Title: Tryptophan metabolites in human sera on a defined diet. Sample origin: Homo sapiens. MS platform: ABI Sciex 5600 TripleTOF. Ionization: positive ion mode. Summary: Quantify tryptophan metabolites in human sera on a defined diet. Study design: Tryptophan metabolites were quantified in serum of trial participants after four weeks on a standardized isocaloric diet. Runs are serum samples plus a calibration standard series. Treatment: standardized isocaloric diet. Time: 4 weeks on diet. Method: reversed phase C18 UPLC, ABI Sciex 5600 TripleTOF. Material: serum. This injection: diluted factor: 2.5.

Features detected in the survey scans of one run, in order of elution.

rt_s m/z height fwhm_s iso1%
409 132.078 1.0e2 34 -
409 253.209 9.8e1 28 -
409 142.101 9.3e1 18 -
409 151.938 9.1e1 28 -
409 105.079 8.4e1 32 -
412 97.973 4.9e2 48 -
412 84.004 1.9e2 67 -
412 158.018 1.1e2 53 -
412 217.885 7.3e1 37 -
412 83.946 6.6e1 28 -
412 141.997 5.3e1 23 -
414 267.152 6.2e2 9 -
414 285.165 5.4e2 18 -
414 227.154 3.0e2 21 -
414 209.140 2.3e2 39 -
414 213.182 1.6e2 23 -
414 109.074 9.4e1 92 -
414 146.945 7.2e1 16 -
414 108.970 4.5e1 28 -
416 85.036 8.6e1 21 -
416 74.943 5.0e1 28 -
419 273.199 8.3e2 16 -
419 197.101 4.5e2 14 -
419 160.978 2.4e2 7 -
419 229.167 2.3e2 28 -
419 251.215 2.3e2 23 -
419 111.090 2.1e2 14 -
419 309.241 1.8e2 23 -
419 302.233 1.5e2 16 -
419 140.001 1.4e2 30 -
419 265.135 1.2e2 7 -
419 223.089 8.1e1 28 -
419 75.048 7.0e1 21 -
419 138.140 6.4e1 14 -
419 200.117 5.8e1 16 -
421 334.210 8.7e2 14 -
421 241.096 1.1e2 18 -
423 310.239 5.1e2 18 -
423 235.121 2.5e2 9 -
423 257.169 2.3e2 28 -
423 149.059 2.2e2 9 -
423 261.156 1.8e2 16 -
423 137.070 1.3e2 14 -
423 279.153 1.3e2 23 -
423 172.995 1.2e2 46 -
423 179.090 1.2e2 16 -
423 110.018 1.1e2 21 -
423 196.156 1.0e2 16 -
423 153.142 9.5e1 23 -
423 123.127 8.4e1 23 -
423 185.004 7.8e1 23 -
423 98.069 7.8e1 53 -
423 135.130 7.8e1 34 -
423 139.053 7.0e1 21 -
423 181.949 6.4e1 21 -
426 301.183 1.4e2 18 -
426 177.110 1.4e2 14 -
426 172.007 1.0e2 21 -
426 90.954 9.1e1 76 -
426 184.906 7.5e1 14 -
426 171.099 7.1e1 21 -
426 133.942 6.9e1 25 -
426 186.004 6.8e1 16 -
426 235.158 5.0e1 18 -
430 241.135 3.7e2 21 -
430 189.109 2.0e2 21 -
430 237.137 1.6e2 14 -
430 235.018 1.4e2 16 -
432 145.944 6.7e2 69 -
432 208.966 4.7e2 16 -
432 122.107 4.6e2 46 -
432 213.136 4.2e2 25 -
432 391.278 4.2e2 18 -
432 199.116 2.4e2 37 -
432 211.159 2.1e2 11 -
432 131.980 2.1e2 53 -
432 143.048 2.0e2 14 -
432 203.075 1.8e2 101 -
432 125.996 1.5e2 16 -
432 158.133 1.5e2 18 -
432 171.117 1.4e2 25 -
432 115.950 1.3e2 18 -
432 163.092 1.3e2 23 -
432 293.170 1.3e2 14 -
432 275.921 1.2e2 28 -
432 150.142 1.2e2 21 -
432 143.948 1.1e2 28 -
432 94.072 1.1e2 28 -
432 147.128 1.0e2 14 -
432 116.939 7.9e1 14 -
432 154.102 6.5e1 14 -
432 116.081 5.6e1 32 -
432 129.984 4.8e1 37 -
432 84.952 4.8e1 28 -
435 132.057 7.0e2 9 -
435 193.142 3.2e2 23 -
435 369.296 1.4e2 14 -
435 97.961 1.1e2 37 -
435 75.951 5.8e1 28 -
435 113.069 5.6e1 25 -
435 79.005 5.5e1 51 -
437 335.166 4.4e2 48 -
437 167.124 3.5e2 21 -
437 235.195 2.9e2 14 -
437 281.169 1.9e2 48 -
437 413.317 1.8e2 16 -
437 279.190 1.6e2 34 -
437 218.953 1.4e2 9 -
437 191.127 1.4e2 11 -
437 239.264 1.4e2 37 -
437 161.028 1.3e2 53 -
437 101.948 1.2e2 16 -
437 111.054 1.2e2 25 -
437 118.949 1.1e2 23 -
437 175.131 9.8e1 11 -
437 144.079 8.8e1 21 -
437 87.950 8.4e1 51 -
437 218.128 7.2e1 14 -
437 112.087 6.5e1 14 -
437 205.145 5.9e1 32 -
437 132.114 5.6e1 23 -
439 61.011 1.4e2 94 -
439 223.194 4.9e1 23 -
442 82.019 6.9e1 51 -
444 269.168 9.8e2 9 -
444 253.173 7.8e2 12 -
444 334.264 2.2e2 11 -
444 97.072 1.2e2 14 -
444 302.175 1.1e2 30 -
444 267.153 1.1e2 16 -
444 270.309 1.0e2 48 -
444 383.339 9.5e1 30 -
446 111.090 8.7e2 9 -
446 151.090 7.4e2 9 -
446 123.092 6.4e2 14 -
446 139.089 5.3e2 14 -
446 281.087 5.1e2 9 -
446 214.476 4.6e2 14 -
446 253.136 4.2e2 25 -
446 79.060 4.1e2 7 -
446 81.075 3.3e2 12 -
446 91.061 2.7e2 9 -
446 93.077 2.6e2 16 -
446 55.057 2.4e2 12 -
446 156.002 2.1e2 7 -
446 141.105 1.8e2 9 -
446 355.154 1.2e2 25 -
446 309.170 1.1e2 21 -
446 245.109 7.1e1 34 -
449 139.125 5.3e2 9 -
449 167.089 2.9e2 9 -
451 289.092 9.6e2 14 -
451 277.136 7.7e2 12 -
451 83.055 7.4e2 9 -
451 179.126 4.3e2 9 -
451 291.089 4.2e2 9 -
451 304.097 2.9e2 9 -
451 413.324 1.7e2 18 -
451 351.199 1.4e2 16 -
451 206.110 8.2e1 18 -
453 293.173 4.4e2 14 -
453 237.138 4.2e2 11 -
453 435.312 4.0e2 16 20
453 285.166 8.0e1 18 -
455 303.918 4.9e1 14 -
458 139.125 6.8e2 14 -
458 186.169 6.6e2 9 -
458 208.154 6.5e2 9 -
458 169.139 3.6e2 11 -
458 312.254 2.2e2 14 -
458 220.205 2.0e2 37 -
458 98.992 1.8e2 30 -
458 133.113 1.2e2 25 -
458 371.147 1.1e2 30 -
458 225.284 1.1e2 16 -
458 191.126 8.8e1 25 -
460 141.105 9.4e2 11 -
460 95.093 9.2e2 9 -
460 269.168 7.7e2 14 -
460 105.079 4.6e2 18 -
460 81.076 3.4e2 11 -
460 295.186 2.8e2 11 -
460 245.142 2.2e2 14 -
460 147.130 1.7e2 11 -
460 111.126 1.6e2 9 -
462 272.066 8.4e2 16 -
462 137.109 5.6e2 9 -
462 257.166 3.3e2 14 -
462 229.064 2.6e2 23 -
462 205.144 1.3e2 16 -
462 339.280 1.2e2 14 -
462 283.190 1.2e2 14 -
465 183.097 1.7e2 25 -
465 225.983 8.3e1 16 -
467 223.157 2.8e2 23 -
467 236.966 2.4e2 30 -
467 205.082 1.9e2 16 -
467 199.115 1.5e2 11 -
467 297.169 1.4e2 23 -
467 207.124 1.2e2 23 -
467 275.922 1.0e2 23 -
467 144.079 9.6e1 18 -
467 102.962 9.4e1 37 -
467 116.984 9.0e1 21 -
467 160.113 5.9e1 23 -
467 131.963 5.3e1 11 -
469 241.169 5.4e2 16 -
469 199.155 3.3e2 16 -
469 128.982 1.2e2 32 -
469 234.008 1.2e2 16 -
469 137.076 1.1e2 16 -
469 172.995 1.0e2 28 -
469 53.847 9.6e1 34 -
469 108.970 5.6e1 28 -
469 84.952 5.1e1 14 -
469 91.512 4.9e1 14 -
469 135.129 4.5e1 14 -
469 82.020 4.5e1 21 -
472 89.947 7.4e2 23 -
472 253.173 7.3e2 11 -
472 330.117 6.2e2 11 -
472 145.944 5.7e2 21 -
472 239.153 4.8e2 11 -
472 479.345 4.5e2 11 -
472 361.265 4.5e2 18 -
472 279.152 4.3e2 14 -
472 126.971 3.9e2 14 -
472 141.972 3.7e2 18 -
472 205.108 3.5e2 25 -
472 149.107 3.0e2 14 -
472 155.097 2.9e2 11 -
472 384.347 2.8e2 9 -
472 194.139 2.6e2 23 -
472 201.132 2.1e2 16 -
472 167.123 2.0e2 23 -
472 99.054 1.9e2 11 -
472 84.051 1.9e2 16 -
472 180.130 1.8e2 14 -
472 94.973 1.8e2 21 -
472 140.001 1.8e2 11 -
472 211.160 1.8e2 14 -
472 107.094 1.7e2 16 -
472 100.084 1.7e2 9 -
472 221.140 1.6e2 28 -
472 99.957 1.5e2 16 -
472 258.918 1.5e2 25 -
472 185.006 1.5e2 23 -
472 150.143 1.4e2 21 -
472 215.997 1.3e2 11 -
472 132.078 1.3e2 18 -
472 110.018 1.3e2 14 -
472 123.067 1.2e2 18 -
472 143.048 1.1e2 16 -
472 113.116 9.7e1 11 -
472 155.018 9.5e1 14 -
472 111.976 6.5e1 16 -
472 56.015 4.6e1 16 -
474 327.182 7.4e2 9 -
474 197.137 6.7e2 11 -
474 121.112 6.4e2 9 -
474 166.103 5.3e2 16 -
474 269.169 5.0e2 14 -
474 391.334 4.4e2 57 -
474 281.172 1.7e2 18 -
474 219.123 1.6e2 37 -
474 120.091 1.6e2 16 -
474 383.340 1.3e2 16 -
474 161.113 9.7e1 53 -
474 253.208 9.5e1 11 -
474 261.142 8.9e1 30 -
474 113.044 8.1e1 16 -
474 135.958 7.3e1 34 -
474 83.056 6.6e1 16 -
474 104.079 6.2e1 14 -
474 86.066 5.6e1 14 -
474 223.193 4.2e1 18 -
476 151.091 2.9e2 14 -
476 175.096 1.8e2 9 -
476 125.976 1.2e2 16 -
476 154.102 1.1e2 48 -
476 87.051 5.7e1 18 -
478 178.142 6.6e1 23 -
481 107.961 1.3e2 9 -
481 131.129 7.6e1 21 -
481 132.975 6.8e1 28 -
481 102.021 4.9e1 18 -
483 109.110 6.7e2 9 -
483 155.122 4.9e2 9 -
488 227.153 9.3e2 23 -
488 151.090 3.6e2 14 -
488 305.196 1.6e2 14 -
488 111.053 1.2e2 30 -
488 100.940 6.2e1 44 -
488 133.942 5.1e1 18 -
492 283.186 7.2e2 11 -
492 311.185 5.2e2 9 -
492 271.186 5.2e2 14 -
492 139.089 4.0e2 9 -
492 405.297 2.8e2 18 -
492 298.085 1.8e2 14 -
492 223.120 1.6e2 32 -
492 163.128 1.2e2 14 -
492 171.096 1.1e2 28 -
492 125.998 8.6e1 48 -
492 303.920 8.6e1 16 -
492 177.073 8.1e1 18 -
492 149.075 6.4e1 30 -
492 116.081 5.7e1 11 -
492 158.134 5.3e1 18 -
492 148.949 5.3e1 16 -
492 74.942 4.6e1 11 -
495 107.095 2.4e2 7 -
495 209.105 1.5e2 23 -
497 269.207 9.0e2 9 -
497 237.137 6.3e2 9 -
497 281.169 5.7e2 14 -
499 109.111 3.3e2 18 -
499 244.069 1.8e2 9 -
499 110.019 1.0e2 32 -
499 130.098 9.1e1 25 -
499 270.311 7.9e1 46 -
499 143.047 7.2e1 25 -
499 144.011 6.9e1 14 -
501 93.077 7.7e2 14 -
501 95.093 7.5e2 9 -
501 122.108 7.0e2 23 -
501 81.076 6.0e2 14 -
501 449.329 3.5e2 14 -
501 213.135 3.3e2 28 -
501 91.062 3.1e2 34 -
501 207.161 3.1e2 14 -
501 220.136 3.0e2 23 -
501 239.154 3.0e2 25 -
501 221.141 2.4e2 14 -
501 101.069 1.7e2 23 -
501 141.003 1.3e2 30 -
501 179.090 1.1e2 21 -
501 221.177 1.1e2 62 -
501 181.104 9.7e1 32 -
501 154.982 8.1e1 30 -
501 74.065 6.2e1 30 -
501 84.952 5.0e1 16 -
506 249.139 6.0e2 23 -
506 80.055 4.6e2 34 -
506 128.963 4.1e2 30 -
506 191.127 2.5e2 12 -
506 318.266 1.4e2 18 -
506 137.074 1.3e2 23 -
506 175.995 9.0e1 51 -
506 59.052 8.9e1 41 -
506 103.965 8.7e1 16 -
506 182.981 8.5e1 23 -
506 141.081 8.1e1 32 -
506 158.098 7.9e1 74 -
506 113.045 7.5e1 23 -
506 86.103 6.8e1 28 -
506 138.001 6.4e1 18 -
508 124.976 7.5e2 14 -
508 98.969 6.4e2 30 -
508 255.151 5.4e2 14 -
508 126.975 4.6e2 60 -
508 215.151 4.4e2 32 -
508 309.266 4.4e2 14 -
508 186.977 4.1e2 30 -
508 236.967 2.9e2 37 -
508 114.101 2.8e2 16 -
508 142.980 2.8e2 23 -
508 124.099 2.3e2 32 -
508 108.090 2.2e2 25 -
508 140.107 1.9e2 23 -
508 138.993 1.9e2 23 -
508 127.051 1.8e2 25 -
508 104.018 1.6e2 16 -
508 265.136 1.5e2 21 -
508 239.263 1.5e2 28 -
508 193.105 1.5e2 25 -
508 169.140 1.4e2 23 -
508 367.346 1.4e2 18 -
508 161.028 1.3e2 57 -
508 116.985 1.2e2 14 -
508 110.069 1.1e2 30 -
508 184.906 9.7e1 18 -
508 121.040 7.8e1 16 -
508 166.104 6.9e1 18 -
511 117.945 8.8e2 32 -
511 97.971 4.5e2 28 -
511 114.982 3.1e2 28 -
511 236.195 2.4e2 30 -
511 128.981 2.2e2 21 -
511 84.003 1.7e2 30 -
511 249.141 1.7e2 14 -
511 203.075 1.3e2 32 -
511 87.950 1.1e2 39 -
511 167.934 9.9e1 57 -
511 355.153 9.4e1 55 -
511 115.950 7.8e1 37 -
511 79.005 6.8e1 28 -
511 132.114 5.4e1 30 -
513 318.116 6.0e2 9 -
513 97.072 5.9e2 7 -
